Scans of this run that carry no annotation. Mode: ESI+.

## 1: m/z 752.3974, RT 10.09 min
m/z (Th)	abundance
413.2655	100.0
709.3818	43.1
711.3771	32.5
710.3818	24.0
414.2668	19.8
301.1397	11.5
693.3501	9.6
415.2714	7.8
712.3767	7.5
749.5166	7.3

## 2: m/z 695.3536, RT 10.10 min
m/z (Th)	abundance
360.3237	100.0
695.3631	35.4
497.2434	31.8
361.3254	17.0
693.3453	16.1
183.0926	15.6
480.2139	14.1
251.1419	14.0
481.2128	12.0
498.2469	9.8

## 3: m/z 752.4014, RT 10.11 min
m/z (Th)	abundance
413.2672	100.0
709.3789	93.8
711.3808	63.9
710.3853	41.1
414.2673	31.4
712.3811	25.0
749.5196	14.8
694.3483	11.8
415.2733	10.1
750.5038	9.5

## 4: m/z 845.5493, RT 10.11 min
m/z (Th)	abundance
777.5682	100.0
778.5695	38.2
779.5674	27.6
413.2567	17.7
455.3077	17.7
411.7954	12.4
304.1347	11.5
470.9391	11.5
799.5470	11.5
197.9764	11.3

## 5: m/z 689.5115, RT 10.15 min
m/z (Th)	abundance
689.5167	100.0
687.2990	14.2
440.1828	3.9
441.1961	3.8
319.1243	2.6
547.4701	2.4
307.1233	2.3
426.1708	2.2
226.9487	2.0
425.1800	1.9

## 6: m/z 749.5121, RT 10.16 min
m/z (Th)	abundance
709.3786	100.0
711.3796	54.6
710.3820	50.1
749.5175	21.4
712.3831	17.9
413.2652	13.4
693.3573	9.5
169.7979	6.7
711.2603	6.1
301.1390	5.2

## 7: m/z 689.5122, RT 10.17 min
m/z (Th)	abundance
689.5175	100.0
687.2966	15.0
440.1858	3.4
441.1913	3.3
548.4731	2.9
426.1795	2.5
547.4730	2.3
336.1444	2.1
427.1873	2.0
686.2836	2.0

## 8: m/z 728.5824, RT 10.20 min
m/z (Th)	abundance
728.5856	100.0
133.0852	36.1
226.9512	35.7
711.5668	31.6
686.4470	24.9
590.4679	23.4
726.4852	23.4
708.0842	22.7
350.2861	20.8
592.8054	19.7

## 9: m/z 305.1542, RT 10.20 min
m/z (Th)	abundance
305.1562	100.0
303.1372	17.7
303.1038	11.9
95.0662	7.1
141.8972	6.6
303.1847	6.5
128.9576	6.3
257.0973	6.2
296.8779	5.9
290.1729	5.6

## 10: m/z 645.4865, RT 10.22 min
m/z (Th)	abundance
645.4908	100.0
642.5521	3.4
643.5897	2.6
643.4192	2.1
491.2090	1.9
643.4768	1.8
625.5143	1.8
217.1202	1.5
327.9028	1.5
226.9476	1.4

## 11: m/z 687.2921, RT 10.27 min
m/z (Th)	abundance
687.2950	100.0
684.4397	22.7
547.4713	21.4
683.4308	19.4
440.1841	16.7
548.4691	13.9
684.5639	13.3
427.1915	11.5
441.1895	11.5
425.1714	10.9

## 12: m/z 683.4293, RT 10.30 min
m/z (Th)	abundance
683.4319	100.0
547.4737	28.3
427.1929	20.2
425.1721	13.2
441.2079	11.1
398.1777	9.2
349.0319	9.1
385.1462	9.1
483.2504	9.1
139.1140	8.8

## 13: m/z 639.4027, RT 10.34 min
m/z (Th)	abundance
639.4071	100.0
569.3198	18.2
311.2914	14.0
637.4522	12.8
191.1808	11.9
495.4362	10.9
439.8673	10.5
226.9514	9.1
283.2589	9.1
214.1576	8.9

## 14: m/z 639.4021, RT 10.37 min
m/z (Th)	abundance
639.4031	100.0
311.2894	17.9
569.3098	12.7
395.2296	11.7
576.8931	11.4
430.9094	11.0
341.3616	10.9
265.9550	10.5
386.1138	9.5
463.3275	9.4

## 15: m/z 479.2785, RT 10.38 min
m/z (Th)	abundance
477.2724	100.0
123.8906	93.1
477.1643	87.7
476.3148	79.5
436.2774	76.7
441.2972	69.9
186.1088	68.5
233.1084	68.5
278.8931	68.5
366.1747	68.5

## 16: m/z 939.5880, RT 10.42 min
m/z (Th)	abundance
939.5936	100.0
522.5912	18.0
732.4451	14.2
445.2750	13.8
634.8877	12.5
195.0683	12.3
552.3336	11.7
269.9970	11.4
537.9190	11.2
226.9512	10.8

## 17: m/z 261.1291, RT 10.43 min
m/z (Th)	abundance
261.1321	100.0
175.0608	7.8
176.0708	3.4
259.1181	3.0
131.9069	2.5
67.0011	2.1
206.0822	2.1
136.1729	2.0
196.1870	2.0
146.0608	2.0

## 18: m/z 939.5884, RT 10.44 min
m/z (Th)	abundance
939.5920	100.0
226.9583	9.3
937.6501	9.3
936.6376	8.4
577.2513	7.8
243.9409	7.6
674.0359	7.4
231.1755	7.2
317.0872	7.2
639.4881	7.2

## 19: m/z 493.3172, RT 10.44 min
m/z (Th)	abundance
493.3184	100.0
365.1640	16.6
491.3060	16.3
366.1684	12.3
490.3280	10.4
351.1502	9.9
288.9233	8.9
380.1906	8.7
302.8104	6.2
461.4021	5.6

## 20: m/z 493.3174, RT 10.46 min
m/z (Th)	abundance
493.3215	100.0
365.1608	17.2
490.3167	12.2
366.1665	10.9
351.1490	6.2
490.2650	5.5
245.9431	5.3
406.1900	5.3
463.2663	5.2
164.1137	5.0

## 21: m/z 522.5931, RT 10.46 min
m/z (Th)	abundance
522.5973	100.0
505.2926	18.4
506.2988	13.0
283.2645	12.5
270.2783	11.6
507.2903	8.2
520.3250	7.5
270.3150	7.0
184.8893	6.7
265.0472	6.6

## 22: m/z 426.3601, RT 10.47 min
m/z (Th)	abundance
426.3628	100.0
424.4535	22.8
423.2278	13.5
250.0729	11.7
120.8686	10.7
224.0554	10.3
423.2926	10.3
296.7611	10.0
288.9313	9.8
413.3713	9.8

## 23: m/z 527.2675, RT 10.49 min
m/z (Th)	abundance
527.2699	100.0
525.2885	41.1
283.2614	33.5
270.2772	21.3
298.3054	15.8
271.2822	11.6
488.7667	11.4
226.9565	11.2
523.6025	10.4
267.2533	8.7

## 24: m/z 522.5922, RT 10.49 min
m/z (Th)	abundance
522.5952	100.0
283.2659	10.9
506.2940	10.4
337.0984	9.6
270.2768	8.0
281.0429	7.7
520.3420	7.6
449.2229	7.4
515.8698	7.1
283.0417	6.7

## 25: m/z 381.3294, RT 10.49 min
m/z (Th)	abundance
381.3336	100.0
244.9219	11.8
226.9595	7.7
165.0044	7.4
135.0123	6.7
283.1321	6.5
185.1599	6.3
186.1223	6.2
199.0538	6.2
359.7250	6.2

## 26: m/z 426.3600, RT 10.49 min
m/z (Th)	abundance
426.3635	100.0
423.2897	16.5
203.0032	13.1
424.7879	13.1
386.3051	12.2
424.2523	12.2
67.0744	11.7
424.3410	11.7
329.1321	11.5
140.0802	11.2

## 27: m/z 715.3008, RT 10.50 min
m/z (Th)	abundance
469.2002	100.0
470.2079	28.1
209.0817	22.7
468.1916	16.6
715.3003	10.8
471.2152	8.9
546.2404	8.4
709.4604	7.8
452.1699	7.7
434.0523	7.0

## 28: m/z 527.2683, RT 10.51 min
m/z (Th)	abundance
527.2731	100.0
525.2857	37.8
283.2645	19.3
270.2776	17.0
524.6069	9.4
523.5983	7.2
525.0982	6.8
524.3651	6.7
271.2819	6.2
288.2925	5.7

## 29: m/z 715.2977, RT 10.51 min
m/z (Th)	abundance
469.2013	100.0
470.1991	69.0
468.1917	19.0
209.0817	15.9
713.4316	12.1
711.4250	9.7
148.0899	8.9
210.0861	8.5
452.1701	8.5
229.1380	7.5

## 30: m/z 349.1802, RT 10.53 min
m/z (Th)	abundance
349.1827	100.0
347.1652	14.0
218.1753	8.9
222.1297	8.4
291.1902	5.8
346.1497	5.5
290.0438	5.3
228.1001	5.0
292.1655	5.0
347.3130	5.0

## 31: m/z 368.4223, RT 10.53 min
m/z (Th)	abundance
368.4228	100.0
272.1308	9.5
252.8746	7.9
366.3667	5.5
242.0303	5.2
342.2221	5.0
104.0186	4.9
366.1446	4.9
107.9699	4.7
245.1044	4.5

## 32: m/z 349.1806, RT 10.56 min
m/z (Th)	abundance
349.1811	100.0
105.0682	9.2
222.1246	8.2
153.1911	7.0
347.1403	5.5
335.4029	5.3
183.1053	5.2
218.1767	5.1
324.1300	5.1
347.1783	4.8

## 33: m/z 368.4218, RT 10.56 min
m/z (Th)	abundance
368.4240	100.0
352.1912	8.5
366.3746	8.4
288.1898	7.6
366.1423	7.2
366.2663	7.2
203.1810	7.0
199.9616	6.9
271.1333	6.9
309.2075	6.9

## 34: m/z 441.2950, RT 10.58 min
m/z (Th)	abundance
441.2978	100.0
439.2610	6.2
439.5043	3.6
425.3381	3.4
438.5020	3.3
256.1284	3.1
369.2598	2.9
113.8895	2.9
177.0264	2.9
439.2749	2.9

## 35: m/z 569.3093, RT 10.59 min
m/z (Th)	abundance
527.2706	100.0
569.3173	56.6
528.2783	37.9
226.9532	30.6
362.9200	21.1
530.2746	11.9
158.9634	11.2
567.3185	10.8
485.3308	10.6
212.1198	9.9

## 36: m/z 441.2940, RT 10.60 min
m/z (Th)	abundance
441.2980	100.0
438.2387	5.5
439.3571	5.1
318.9894	4.8
438.3824	4.6
439.2467	3.6
237.2902	3.4
63.0926	3.4
102.0899	3.4
240.9299	3.4

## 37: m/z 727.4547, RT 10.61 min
m/z (Th)	abundance
727.4572	100.0
685.4359	23.5
226.9494	14.6
343.0807	10.4
725.5065	9.4
371.1932	8.7
651.2862	8.7
319.2631	8.3
595.9659	8.3
527.2759	8.1

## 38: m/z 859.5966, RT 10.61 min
m/z (Th)	abundance
441.2968	100.0
442.2997	44.2
528.3018	17.4
315.1534	16.3
857.6400	13.8
563.2453	12.5
249.9095	12.2
749.4197	9.5
443.2992	9.4
226.1902	8.9

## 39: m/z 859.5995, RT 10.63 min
m/z (Th)	abundance
441.2965	100.0
442.2994	37.1
443.3020	9.8
226.9507	9.6
315.1559	8.8
527.2972	7.0
429.2904	5.1
471.2350	5.1
439.2874	4.9
372.4590	4.6

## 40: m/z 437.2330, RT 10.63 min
m/z (Th)	abundance
437.2361	100.0
435.3523	22.2
268.1595	12.9
408.3785	11.5
270.1900	11.1
435.2310	11.1
184.8861	10.9
301.1129	10.7
371.9642	9.6
299.1826	9.2

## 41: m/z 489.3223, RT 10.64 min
m/z (Th)	abundance
489.3271	100.0
325.1307	27.0
487.3573	25.7
375.1816	24.1
365.1661	21.7
351.1524	20.4
236.1084	17.2
463.2504	16.9
50.0134	16.1
376.1941	16.1

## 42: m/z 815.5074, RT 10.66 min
m/z (Th)	abundance
815.5093	100.0
226.9504	22.6
315.1005	15.0
441.2933	12.1
406.9162	11.6
708.1789	10.8
787.0460	10.8
414.1849	10.6
474.9630	10.5
396.3140	9.7

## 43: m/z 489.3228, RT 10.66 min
m/z (Th)	abundance
489.3249	100.0
487.3235	21.5
366.1731	21.3
486.3674	18.1
375.1880	17.4
321.2354	14.7
298.7800	13.8
466.2657	13.0
487.4058	12.5
365.1659	11.7

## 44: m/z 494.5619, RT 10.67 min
m/z (Th)	abundance
494.5660	100.0
365.1661	23.9
366.1726	13.6
351.1479	12.0
492.3028	10.9
367.1751	10.3
226.9473	7.2
455.3130	5.2
222.0912	4.8
490.8208	4.8

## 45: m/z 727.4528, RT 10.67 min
m/z (Th)	abundance
727.4627	100.0
685.4324	24.3
725.5021	15.5
723.5305	13.3
657.3831	12.0
109.1017	11.8
725.1500	11.0
226.9518	10.7
99.9859	9.9
270.9673	9.9

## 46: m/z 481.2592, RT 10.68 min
m/z (Th)	abundance
441.2964	100.0
481.2590	61.6
442.2988	23.6
270.2750	8.9
411.2383	8.4
166.0977	6.3
443.3102	5.8
441.2369	5.7
479.2715	5.5
296.9052	4.9

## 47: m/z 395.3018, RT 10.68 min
m/z (Th)	abundance
393.2110	100.0
395.3007	58.1
267.1493	13.3
117.0687	8.9
287.9739	8.9
105.0729	8.5
129.0547	8.3
228.1242	8.3
351.2473	8.3
393.3806	8.2

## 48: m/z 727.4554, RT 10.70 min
m/z (Th)	abundance
727.4606	100.0
441.2992	29.6
685.4234	28.5
687.4369	13.7
725.8474	13.0
260.9752	12.8
723.5234	12.8
311.2509	12.1
177.1084	11.9
513.3157	11.7

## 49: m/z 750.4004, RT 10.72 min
m/z (Th)	abundance
709.3802	100.0
711.3800	57.5
710.3812	55.6
712.3810	24.4
693.3459	8.4
713.3799	7.6

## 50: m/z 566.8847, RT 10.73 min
m/z (Th)	abundance
527.2719	100.0
226.9511	39.7
528.2755	26.5
158.9627	21.5
362.9273	21.1
430.9178	20.4
247.1022	13.2
565.2300	10.7
564.7904	9.9
529.2793	9.5

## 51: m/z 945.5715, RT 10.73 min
m/z (Th)	abundance
527.2702	100.0
441.2980	63.6
442.3010	38.2
528.2705	33.5
941.6053	31.9
270.9820	29.9
780.4847	27.6
226.9522	19.9
931.4728	15.2
778.4657	14.0

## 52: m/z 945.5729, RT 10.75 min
m/z (Th)	abundance
441.2947	100.0
527.2727	68.1
941.5881	22.6
528.2811	19.9
442.2984	18.1
780.4751	17.9
781.4822	13.6
226.9547	13.1
529.2638	11.9
778.4543	10.7

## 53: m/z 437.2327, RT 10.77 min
m/z (Th)	abundance
437.2336	100.0
435.3416	24.6
149.0185	13.0
435.2535	11.2
271.1814	10.6
385.7965	9.8
356.1749	9.4
219.1798	9.3
330.1831	9.1
211.1917	8.9

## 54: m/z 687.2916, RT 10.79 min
m/z (Th)	abundance
547.4702	100.0
687.2975	93.8
683.4368	54.7
195.0897	27.2
685.4438	26.2
548.4706	25.2
684.4377	17.3
426.1693	13.4
271.0731	12.8
477.1881	12.7

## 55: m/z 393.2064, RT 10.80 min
m/z (Th)	abundance
393.2090	100.0
149.0249	9.7
195.1237	9.4
390.3059	8.0
350.7736	5.8
135.0005	5.5
377.3088	5.4
337.2856	5.2
240.1580	5.1
158.9651	5.0

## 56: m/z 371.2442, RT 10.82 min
m/z (Th)	abundance
371.2452	100.0
368.4247	50.6
369.4257	34.7
272.1286	29.2
271.1226	27.8
257.1078	22.4
273.1368	12.5
122.0965	8.1
356.2916	7.7
139.0554	7.1

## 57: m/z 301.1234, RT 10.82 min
m/z (Th)	abundance
301.1257	100.0
221.9873	14.0
299.2170	10.8
284.1877	10.6
283.1725	10.3
246.1053	9.3
176.0612	8.8
186.0842	8.8
232.9880	8.2
249.2177	7.8

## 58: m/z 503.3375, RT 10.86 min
m/z (Th)	abundance
503.3407	100.0
375.1886	11.0
377.2012	8.3
501.3291	7.9
437.2337	7.2
501.3724	6.3
158.9603	5.0
433.7514	5.0
485.3507	4.9
459.2302	4.8

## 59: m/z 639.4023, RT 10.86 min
m/z (Th)	abundance
639.4088	100.0
315.1666	8.6
637.3867	8.6
216.0749	7.6
298.9832	7.3
173.1275	7.1
608.3868	7.0
637.5413	7.0
427.2279	6.7
636.4349	6.7

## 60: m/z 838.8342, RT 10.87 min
m/z (Th)	abundance
421.2841	100.0
422.2889	38.6
420.2755	31.3
226.9523	17.9
309.1634	17.1
322.1571	17.1
350.1985	14.8
251.0804	9.9
430.9167	9.4
321.1613	9.3

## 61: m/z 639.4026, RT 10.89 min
m/z (Th)	abundance
639.4018	100.0
637.3893	16.3
158.9635	14.9
637.3033	10.0
296.1970	9.8
441.2922	9.8
311.2979	9.6
637.4182	9.6
210.7873	8.8
411.0323	8.6

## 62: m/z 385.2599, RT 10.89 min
m/z (Th)	abundance
385.2629	100.0
257.1089	21.1
271.1225	20.4
371.2296	18.0
383.2415	10.7
272.1308	10.3
273.1279	8.7
302.2842	8.0
383.2775	7.6
246.1271	7.5

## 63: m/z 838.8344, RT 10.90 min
m/z (Th)	abundance
421.2851	100.0
226.9500	41.5
422.2882	33.7
420.2722	17.5
362.9259	14.7
430.9206	12.4
423.2897	12.1
256.9789	8.3
771.4866	8.0
175.0903	7.8

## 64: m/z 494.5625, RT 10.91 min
m/z (Th)	abundance
494.5654	100.0
246.1011	39.3
247.1043	12.5
455.3127	11.1
365.1624	6.9
226.9512	6.8
366.1669	6.7
260.1624	5.9
351.1576	5.0
230.0816	4.1

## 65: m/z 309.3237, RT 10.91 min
m/z (Th)	abundance
309.3258	100.0
254.2794	5.5
125.9542	4.1
263.1620	3.6
240.8708	3.5
140.0496	3.2
307.2164	3.2
106.9499	3.2
261.0392	2.9
285.0336	2.9

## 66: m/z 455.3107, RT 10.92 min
m/z (Th)	abundance
455.3110	100.0
246.1023	26.7
247.1149	8.4
453.5181	7.7
219.0897	6.8
175.0177	6.6
196.0857	5.7
142.0599	4.8
195.0975	4.2
398.4794	4.2

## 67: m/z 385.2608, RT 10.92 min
m/z (Th)	abundance
385.2632	100.0
271.1205	32.2
272.1298	11.2
383.2494	9.9
286.1500	9.2
257.1110	9.0
177.1133	6.4
260.1475	5.0
273.1375	4.9
271.1573	4.3

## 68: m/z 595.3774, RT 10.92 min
m/z (Th)	abundance
595.3809	100.0
593.3782	22.4
525.2886	18.9
315.9261	10.9
127.0373	10.3
355.1171	10.3
577.6240	10.3
529.7817	10.1
593.5945	9.9
227.1994	9.7

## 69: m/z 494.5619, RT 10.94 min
m/z (Th)	abundance
494.5649	100.0
246.1020	33.3
455.3164	13.6
247.1061	8.4
226.9525	5.4
219.0913	5.3
491.2896	5.2
365.1696	4.9
492.2963	4.7
456.3210	4.0

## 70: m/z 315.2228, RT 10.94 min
m/z (Th)	abundance
315.2229	100.0
175.0567	13.9
188.0678	12.6
146.0582	11.8
313.2313	9.9
174.0553	7.2
202.0972	7.2
162.1266	6.9
200.9646	6.8
214.2245	6.8

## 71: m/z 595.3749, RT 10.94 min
m/z (Th)	abundance
595.3791	100.0
525.2885	12.2
243.1181	11.2
265.9626	10.3
592.3476	9.4
593.3887	9.4
340.3514	7.7
225.8042	7.3
201.7862	7.2
158.9679	7.1

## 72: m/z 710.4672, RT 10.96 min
m/z (Th)	abundance
710.4720	100.0
469.1999	93.2
164.0092	32.5
455.1985	17.0
548.4740	16.2
547.4698	16.1
708.4807	13.6
569.4534	13.0
120.9666	12.3
707.4852	10.9

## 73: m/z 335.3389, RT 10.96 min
m/z (Th)	abundance
335.3414	100.0
333.1490	20.6
280.2949	16.8
129.9876	13.7
297.0733	8.7
169.0313	8.3
199.9756	8.0
265.9753	7.8
182.1617	7.6
310.2127	7.6

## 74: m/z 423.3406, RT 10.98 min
m/z (Th)	abundance
423.3428	100.0
421.2346	27.1
421.2879	19.1
251.0874	17.1
149.0237	13.5
263.2656	13.0
421.1956	10.6
181.9523	10.4
220.9339	10.4
309.1414	10.3

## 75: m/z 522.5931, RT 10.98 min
m/z (Th)	abundance
522.5959	100.0
455.3124	21.0
329.1723	8.8
264.0895	7.8
270.3098	7.8
464.2061	7.3
456.3119	7.1
327.1287	7.0
519.4060	7.0
485.2958	6.9

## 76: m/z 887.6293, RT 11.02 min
m/z (Th)	abundance
455.3125	100.0
456.3166	25.3
226.9521	18.7
469.3256	11.7
571.2774	10.0
885.7319	9.7
304.9958	8.6
306.7252	7.9
465.3728	7.9
470.3435	7.7

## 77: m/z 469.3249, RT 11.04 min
m/z (Th)	abundance
469.3313	100.0
241.1189	66.0
265.9611	48.0
231.0894	47.7
218.0986	28.3
232.0949	27.7
200.9546	26.7
350.1296	26.0
467.2532	25.3
226.9449	25.0

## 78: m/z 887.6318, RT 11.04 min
m/z (Th)	abundance
455.3116	100.0
456.3148	24.1
441.2940	14.0
470.3346	13.0
513.9653	11.1
547.9402	10.2
519.2111	9.7
102.0657	9.4
359.2390	9.1
676.2856	8.7

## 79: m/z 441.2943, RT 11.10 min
m/z (Th)	abundance
441.2973	100.0
438.2393	11.4
309.2825	4.3
438.5081	3.7
275.1081	3.5
439.3629	3.3
439.7543	3.3
439.2437	3.3
217.1025	2.8
275.0586	2.7

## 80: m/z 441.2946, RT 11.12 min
m/z (Th)	abundance
441.2961	100.0
438.2389	11.3
371.3575	3.1
259.2037	2.9
439.3376	2.8
266.2697	2.7
265.9625	2.6
439.2507	2.6
225.1288	2.4
439.4662	2.4

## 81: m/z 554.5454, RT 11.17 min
m/z (Th)	abundance
554.5497	100.0
551.3541	61.5
552.3585	30.8
551.6299	26.8
313.1791	17.5
311.2949	14.7
550.6265	11.5
552.6178	9.9
226.9529	9.2
312.2949	8.9

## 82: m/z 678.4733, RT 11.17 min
m/z (Th)	abundance
678.4774	100.0
675.4348	27.7
135.0038	24.5
676.3638	19.8
663.4532	16.0
676.4362	15.1
662.4664	14.9
613.3400	14.1
117.0923	9.7
258.1125	9.7

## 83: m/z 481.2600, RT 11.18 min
m/z (Th)	abundance
481.2615	100.0
441.2956	22.9
479.2614	8.0
442.3019	6.9
268.1007	6.3
218.0680	6.2
226.1480	6.2
432.2635	5.9
414.1685	5.8
276.8830	5.7

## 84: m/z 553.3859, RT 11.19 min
m/z (Th)	abundance
553.3909	100.0
551.3531	50.3
550.6280	19.1
313.1789	16.2
551.6321	15.4
311.2932	9.8
270.2771	8.0
314.1842	6.4
288.2808	5.1
312.2983	4.6

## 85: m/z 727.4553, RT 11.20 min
m/z (Th)	abundance
727.4606	100.0
685.4298	28.6
686.4291	21.3
252.8744	11.9
724.4927	10.0
531.1699	8.8
708.9885	8.5
458.9687	8.4
680.0925	8.4
397.2806	8.1

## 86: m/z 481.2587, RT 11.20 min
m/z (Th)	abundance
481.2605	100.0
442.3102	19.0
441.2976	17.9
256.2639	16.3
149.0224	15.0
133.0839	13.2
213.8894	9.7
127.1471	9.4
319.9169	9.4
173.0852	9.2

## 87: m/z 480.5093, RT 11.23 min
m/z (Th)	abundance
480.5133	100.0
441.2935	23.5
478.3188	17.4
442.3043	17.1
477.2719	16.0
193.1553	14.1
277.9167	13.6
213.1422	12.9
478.7381	12.9
166.0923	12.7

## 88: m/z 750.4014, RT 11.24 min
m/z (Th)	abundance
709.3785	100.0
711.3789	41.7
710.3837	40.5
712.3825	18.3
713.3894	4.3

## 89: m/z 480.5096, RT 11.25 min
m/z (Th)	abundance
480.5132	100.0
441.2952	26.6
442.3003	13.0
477.3242	11.4
256.2635	9.8
261.1322	8.1
319.1202	7.7
226.2166	7.3
226.2555	7.0
474.2012	7.0

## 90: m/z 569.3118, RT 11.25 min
m/z (Th)	abundance
569.3126	100.0
362.9260	39.1
311.2958	31.4
158.9638	30.5
226.9488	29.6
430.9120	19.0
294.9386	16.9
363.9247	15.8
430.9403	15.1
567.4230	14.4

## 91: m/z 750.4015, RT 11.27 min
m/z (Th)	abundance
709.3799	100.0
711.3798	55.0
710.3837	39.3
712.3829	20.0
693.3468	9.3
713.3857	4.4
653.3124	4.2

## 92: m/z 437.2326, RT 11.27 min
m/z (Th)	abundance
437.2364	100.0
434.3464	11.9
435.3772	11.9
66.0403	7.6
435.3385	7.1
229.1019	6.7
145.0906	6.4
319.1238	6.4
141.1631	6.1
254.1543	6.0

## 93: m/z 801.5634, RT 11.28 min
m/z (Th)	abundance
801.5641	100.0
799.4805	18.5
441.2989	17.2
799.5821	17.0
158.9667	16.6
226.9510	14.0
666.8278	12.0
348.6785	11.2
379.9153	11.2
193.0889	10.5

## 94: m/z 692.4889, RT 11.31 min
m/z (Th)	abundance
497.2427	100.0
246.1030	72.6
692.4935	63.6
689.3047	61.6
690.5018	44.3
481.2150	41.9
549.4838	41.2
447.2380	34.4
547.4684	33.4
498.2457	33.0

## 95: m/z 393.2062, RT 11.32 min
m/z (Th)	abundance
393.2099	100.0
245.1128	7.4
258.1161	6.9
391.1581	6.7
247.0023	6.5
323.1822	6.5
233.1099	6.4
391.3472	6.4
259.0247	6.1
269.3144	6.0

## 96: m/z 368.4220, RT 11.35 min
m/z (Th)	abundance
368.4245	100.0
272.2543	10.4
252.8842	9.0
244.9986	8.9
113.9552	8.5
169.1088	8.3
257.1067	8.3
97.1022	8.1
162.9992	8.1
189.0929	8.0

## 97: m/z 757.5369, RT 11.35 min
m/z (Th)	abundance
757.5417	100.0
712.3798	48.8
755.4493	23.9
624.8558	15.4
713.3796	14.9
711.3987	14.0
753.4089	13.5
753.5473	12.9
696.3445	11.2
128.1183	10.1

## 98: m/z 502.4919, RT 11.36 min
m/z (Th)	abundance
502.4937	100.0
500.2444	18.3
241.1178	12.2
240.1140	11.8
437.2349	11.8
259.1197	11.2
375.1848	7.8
499.3831	7.5
376.1876	6.4
210.1032	5.6

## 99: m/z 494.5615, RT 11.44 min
m/z (Th)	abundance
494.5667	100.0
226.9519	8.2
455.3120	7.9
158.9678	4.8
492.2932	3.4
491.3608	3.2
362.9236	3.0
270.3067	2.9
242.2779	2.7
139.1423	2.6

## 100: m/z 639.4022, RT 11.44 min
m/z (Th)	abundance
639.4061	100.0
283.2619	10.4
636.4323	8.8
637.4119	8.4
635.5248	7.7
108.0826	6.7
637.3516	6.5
366.8321	6.1
438.9080	5.9
569.3135	5.8

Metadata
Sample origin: Pseudomonas
Acquired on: maXis
Study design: Pseudomonas isolates from human cystic fibrosis lungs were cultured and extracted with ethyl acetate or methanol for metabolomics. Controls are solvent or medium blanks. The design compares extraction solvents across isolates.
Preparation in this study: Bacterial cultures extracted with ethyl acetate or methanol; LC-MS on a maXis qTOF.
Extract: ethyl acetate
Title: Pseudomonas Isolates HumanLung CF
